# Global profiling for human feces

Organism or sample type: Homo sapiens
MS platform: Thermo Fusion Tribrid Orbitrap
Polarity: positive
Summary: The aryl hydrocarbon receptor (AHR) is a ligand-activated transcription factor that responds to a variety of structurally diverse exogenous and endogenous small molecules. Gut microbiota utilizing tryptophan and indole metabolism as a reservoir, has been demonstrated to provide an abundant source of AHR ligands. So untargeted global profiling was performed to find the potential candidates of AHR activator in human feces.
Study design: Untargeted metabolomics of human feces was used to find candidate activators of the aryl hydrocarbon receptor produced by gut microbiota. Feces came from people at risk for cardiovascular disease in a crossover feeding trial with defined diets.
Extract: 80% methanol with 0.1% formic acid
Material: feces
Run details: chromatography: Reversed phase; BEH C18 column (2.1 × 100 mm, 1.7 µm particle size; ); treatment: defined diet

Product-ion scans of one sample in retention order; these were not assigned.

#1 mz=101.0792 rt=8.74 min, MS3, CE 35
53.3187:100% 66.3745:98% 78.9292:87%

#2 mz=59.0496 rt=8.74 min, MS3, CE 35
51.7369:100% 52.3145:96% 54.6435:95% 55.0280:94% 57.5026:94% 52.2911:89% 53.1311:89% 56.3914:85%

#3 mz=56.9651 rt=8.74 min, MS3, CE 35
56.9651:100% 51.1256:16%

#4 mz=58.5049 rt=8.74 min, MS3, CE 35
53.0736:100%

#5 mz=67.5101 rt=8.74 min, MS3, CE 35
63.9027:100% 59.4616:98% 56.2813:97% 63.9310:94% 51.8069:90% 59.2068:88% 59.8529:87% 53.4173:82%
50.7559:81% 53.9079:81% 51.4591:80% 51.8386:73%

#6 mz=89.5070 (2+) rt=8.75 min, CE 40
72.9375:100% 113.9640:83% 131.9742:41% 72.0811:24% 87.0045:24% 178.2803:23% 55.9347:16% 72.0448:14%
96.0098:13% 108.9583:11% 72.5451:9% 63.4667:9% 146.0033:9% 96.6238:8%

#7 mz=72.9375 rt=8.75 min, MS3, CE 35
72.9376:100% 55.9347:70%

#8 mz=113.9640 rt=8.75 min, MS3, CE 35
72.9376:100% 66.2377:24%

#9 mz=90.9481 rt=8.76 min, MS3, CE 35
58.8588:100%

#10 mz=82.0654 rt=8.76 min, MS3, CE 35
82.0653:100% 67.0324:77% 55.0544:69% 67.0413:68%

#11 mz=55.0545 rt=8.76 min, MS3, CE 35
52.7746:100%

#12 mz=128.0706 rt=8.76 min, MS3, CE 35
85.9324:100% 87.5294:85% 125.9184:83%

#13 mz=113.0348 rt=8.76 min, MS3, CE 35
51.0326:100% 51.5673:99% 80.2212:98%

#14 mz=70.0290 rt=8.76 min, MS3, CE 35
63.1270:100% 67.1651:95% 53.5446:88% 57.5103:83% 64.9059:83% 57.8224:82% 67.1102:81% 58.9735:78%
54.8879:76% 63.6243:73% 62.3522:67% 60.1422:67%

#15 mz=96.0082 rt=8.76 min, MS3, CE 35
90.1083:100%

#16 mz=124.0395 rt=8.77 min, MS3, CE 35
124.0391:100% 80.0496:51% 78.0340:33% 96.0445:13% 98.4422:5% 109.0917:5%

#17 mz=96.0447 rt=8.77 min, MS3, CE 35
96.0445:100% 78.0344:15% 68.0493:9% 67.5058:5% 89.8225:5% 70.7849:5%

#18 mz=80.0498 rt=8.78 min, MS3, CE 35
80.0497:100% 53.0386:17% 60.2797:2%

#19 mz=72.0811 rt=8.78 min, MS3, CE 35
72.0809:100% 55.0544:30% 57.0576:30% 70.0655:21% 56.0498:16% 55.7506:9%

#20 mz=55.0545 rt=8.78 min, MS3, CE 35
50.6432:100%

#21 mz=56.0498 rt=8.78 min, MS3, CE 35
53.7371:100% 53.5566:75% 52.0625:71% 53.7439:69% 52.0339:67%

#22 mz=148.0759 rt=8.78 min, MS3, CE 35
120.0812:100% 148.0769:80% 93.0699:57% 103.0545:49% 96.0687:39% 79.0546:37% 77.2959:32% 77.3980:30%
115.6654:30% 69.2431:27%

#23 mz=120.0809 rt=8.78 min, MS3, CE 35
120.0795:100% 73.1063:90% 80.9661:79%

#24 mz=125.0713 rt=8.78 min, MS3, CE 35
125.0705:100% 68.2501:97% 66.7258:97% 85.0677:94% 122.2312:92% 67.4550:92% 88.3813:91% 107.2409:91%
69.8179:90% 85.0786:90% 86.5821:90% 60.4166:90% 83.5898:88% 68.0692:88%

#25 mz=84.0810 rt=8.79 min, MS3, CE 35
84.0810:100% 56.0498:39% 82.0654:7% 55.0544:6% 64.0501:3%

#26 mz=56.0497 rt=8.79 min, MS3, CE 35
53.8968:100% 53.0939:96% 52.1169:90% 54.1542:88% 50.0024:83% 50.4688:77%

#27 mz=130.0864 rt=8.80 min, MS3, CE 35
59.8167:100% 51.4577:86% 52.5944:84%

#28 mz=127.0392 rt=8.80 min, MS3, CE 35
127.0392:100% 109.0293:11% 112.4528:6% 53.0389:6%

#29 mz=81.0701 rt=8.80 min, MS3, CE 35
53.0387:100% 81.0700:79% 55.9349:57%

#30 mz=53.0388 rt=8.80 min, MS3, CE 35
51.0233:100% 51.2038:55% 51.0789:48%
